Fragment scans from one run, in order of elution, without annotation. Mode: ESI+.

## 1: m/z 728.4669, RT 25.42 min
327.2891 2
391.1911 2
479.2611 1
537.4816 8
538.4909 4
641.3481 12
642.3477 3
655.3712 2
708.4869 6
709.5034 2
724.5132 2
725.5105 19
726.5202 10
728.4633 100

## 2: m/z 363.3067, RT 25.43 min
95.0460 32
101.0621 32
105.0618 36
109.0564 33
266.1942 32
267.1965 36
285.0441 33
303.1802 33
303.2563 34
313.0505 39
329.2658 35
361.1553 36
361.2554 56
363.3042 100

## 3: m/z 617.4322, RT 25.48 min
117.0821 30
261.2135 32
270.0225 26
291.2218 52
294.7046 27
301.2697 100
317.2426 24
327.1970 31
335.2396 29
353.2211 52
397.2436 47
407.3312 40
423.2897 38
615.3374 63

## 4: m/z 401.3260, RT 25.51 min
95.0771 4
96.0842 4
109.0959 5
277.2170 32
289.0851 4
295.2300 34
296.2325 6
306.7050 4
315.2959 4
333.2833 6
348.3021 5
365.3019 28
399.1198 4
399.2712 100

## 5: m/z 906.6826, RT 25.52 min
299.2603 59
302.0981 31
385.2277 31
423.3034 100
424.3041 31
508.2870 64
577.1985 35
646.8001 31
662.2542 36
674.3719 33
772.5018 64
773.4904 42
789.4929 35
890.6246 41

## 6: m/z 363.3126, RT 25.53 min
95.0840 99
105.0442 58
130.0699 65
162.0580 76
279.2379 51
287.1244 54
289.2102 58
298.1227 53
302.1859 59
335.1833 59
345.1659 51
347.0119 55
361.0740 69
361.2209 100

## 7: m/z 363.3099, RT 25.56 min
163.1136 32
262.1978 23
271.2137 34
289.1371 34
294.2052 32
298.2171 50
315.1276 38
327.2634 25
328.1245 26
329.2476 74
333.1624 33
345.1703 25
347.3058 27
361.2715 100

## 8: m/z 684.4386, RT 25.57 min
331.1709 2
343.2917 4
347.1708 2
419.2192 4
435.2154 2
550.3830 3
557.2772 2
597.3238 6
598.3246 4
664.4594 5
665.4625 2
681.4843 11
682.4904 8
684.4351 100

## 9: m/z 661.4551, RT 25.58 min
121.0585 14
133.0883 31
273.2242 19
291.2327 85
292.2313 17
335.2584 33
336.2637 14
423.3255 26
521.4415 26
535.3045 25
536.3148 19
658.4109 15
659.3896 20
661.4460 100

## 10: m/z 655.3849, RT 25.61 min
100.0713 1
353.2499 1
423.3128 1
449.2044 1
494.3596 1
521.4054 8
618.4366 1
637.4344 1
638.4804 2
639.4669 3
652.3990 1
652.9327 1
653.3873 6
655.3875 100

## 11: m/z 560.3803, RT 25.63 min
103.0350 39
107.0020 10
147.0720 15
283.2174 13
285.1656 32
291.2268 34
417.2096 76
418.2168 22
423.3015 87
424.3262 17
427.2495 14
485.3341 10
543.3471 32
560.3726 100

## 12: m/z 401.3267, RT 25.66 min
95.0728 11
97.0582 10
113.0958 12
117.0644 13
119.0849 6
259.1754 7
277.2159 63
278.2133 19
295.2239 100
296.2286 15
347.2936 11
365.2965 25
366.3211 8
385.2396 8

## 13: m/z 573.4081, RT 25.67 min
133.0843 37
149.0297 29
279.1565 42
280.1491 23
291.2286 100
297.2409 27
301.1389 98
301.2656 27
317.2495 21
327.1971 22
335.2711 21
423.2935 21
447.2558 32
571.4066 22

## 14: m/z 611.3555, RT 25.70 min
109.0976 1
283.1674 1
301.1346 1
311.1255 1
331.2177 2
332.2194 1
353.2770 1
423.3251 1
427.2851 1
575.3623 1
591.4392 1
608.3217 1
609.3629 7
611.3534 100

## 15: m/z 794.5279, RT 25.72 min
95.0863 6
109.0998 4
274.1195 3
339.3336 4
341.2880 4
376.1399 3
423.3039 18
424.3194 6
426.3570 3
591.8814 4
605.5475 100
606.5540 79
607.5626 9
794.5237 85

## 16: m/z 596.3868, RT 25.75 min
102.0580 2
127.0327 2
141.1055 2
287.1436 3
317.1192 2
449.2620 2
509.2673 10
510.2927 2
576.4137 8
577.3861 3
593.4142 5
594.6207 2
594.8442 2
596.3818 100

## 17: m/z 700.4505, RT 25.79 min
95.0808 4
109.1017 4
127.0381 5
163.0606 3
325.1110 5
341.3031 54
342.3059 14
359.3150 100
360.3178 27
361.3225 3

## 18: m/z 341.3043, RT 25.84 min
91.0487 16
95.0823 16
105.0721 29
109.1007 30
110.1008 17
163.0710 20
259.1902 16
283.0960 16
285.2927 17
301.1433 100
302.1397 19
307.2653 55
323.2375 20
325.2566 25

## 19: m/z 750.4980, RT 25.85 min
105.0697 3
121.0614 4
277.2217 3
307.2527 1
338.0965 4
339.2598 1
423.3001 2
713.4546 1
733.4682 3
734.4768 2
746.4874 1
747.5406 2
748.4982 2
750.4975 100

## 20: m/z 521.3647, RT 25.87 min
110.0543 26
270.0741 83
271.0778 27
288.0839 100
289.0791 30
299.2430 39
300.0809 36
341.3102 78
373.1783 25
374.1127 31
404.1883 29
485.3175 52
519.2314 31
519.3807 29

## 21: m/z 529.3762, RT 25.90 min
103.0524 22
107.0852 32
117.0861 21
121.0632 22
133.0895 35
273.1364 34
291.2298 100
292.2285 20
315.1839 27
327.1954 26
359.2057 29
360.2121 21
403.2311 36
527.3487 31

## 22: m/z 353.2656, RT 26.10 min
92.0550 31
102.9991 33
103.0526 35
104.0554 41
121.0703 43
122.0592 27
133.0909 37
296.0854 37
301.3030 41
307.1972 38
311.1194 100
315.1318 31
335.1907 28
351.1806 39

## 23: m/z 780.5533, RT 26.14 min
109.1103 2
261.2234 2
262.2238 3
305.2406 4
311.2551 2
349.2746 3
375.2504 5
585.3813 2
586.3712 2
591.5300 2
763.5305 12
764.5235 11
765.5059 2
780.5474 100

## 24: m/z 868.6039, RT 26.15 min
133.1094 34
261.2337 39
305.2658 33
370.3032 36
375.2509 57
419.2548 65
423.3078 100
440.1217 33
451.0396 46
561.2501 69
727.2399 35
753.4830 56
813.5325 34
852.5552 50

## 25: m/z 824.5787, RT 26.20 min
121.0646 30
133.0893 27
261.2241 36
262.2258 40
375.2210 27
419.2776 21
423.3016 33
424.3019 27
438.3381 20
481.3348 20
689.4579 20
807.5403 96
808.5556 100
809.5619 34

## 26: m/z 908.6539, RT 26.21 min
275.2434 52
299.2497 62
316.1241 54
327.3178 54
372.3630 64
423.2893 75
448.4089 54
453.2970 51
565.1020 54
575.2561 51
577.3725 56
706.4034 81
893.6143 81
895.6011 100

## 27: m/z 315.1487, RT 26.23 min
91.0478 41
92.0429 40
112.0796 38
133.1016 38
259.0934 56
261.2149 60
267.0953 52
270.2833 52
279.2298 100
280.2308 67
284.0889 96
298.1628 37
313.0880 45
313.3567 73

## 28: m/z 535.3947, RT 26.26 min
98.0510 16
107.0789 17
117.1084 28
291.2182 26
315.1544 26
327.1908 19
349.2593 31
405.3049 17
497.3318 27
506.1751 18
527.8315 19
532.6757 17
533.3467 100
533.4758 44

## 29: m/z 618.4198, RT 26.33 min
103.0477 3
105.0683 37
106.0736 5
277.2155 2
315.1544 7
316.1530 3
321.2377 4
322.2669 2
325.2660 3
361.2530 8
363.2412 6
601.3938 4
616.4362 3
618.4187 100

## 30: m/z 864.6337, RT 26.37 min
282.2795 91
286.7626 75
303.2626 61
316.7119 75
341.9187 82
379.1822 67
423.2141 100
443.3527 69
465.3356 58
513.3072 60
571.4180 60
813.9520 60
850.5734 61
851.5665 78

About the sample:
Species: Bacteria (unidentified marine isolate)
Mass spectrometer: micrOTOF-Q II
Method: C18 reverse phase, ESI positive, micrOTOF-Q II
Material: bacterial culture extract
Insecticidal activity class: C
Extract: ethyl acetate
Medium: A1 liquid medium
Project: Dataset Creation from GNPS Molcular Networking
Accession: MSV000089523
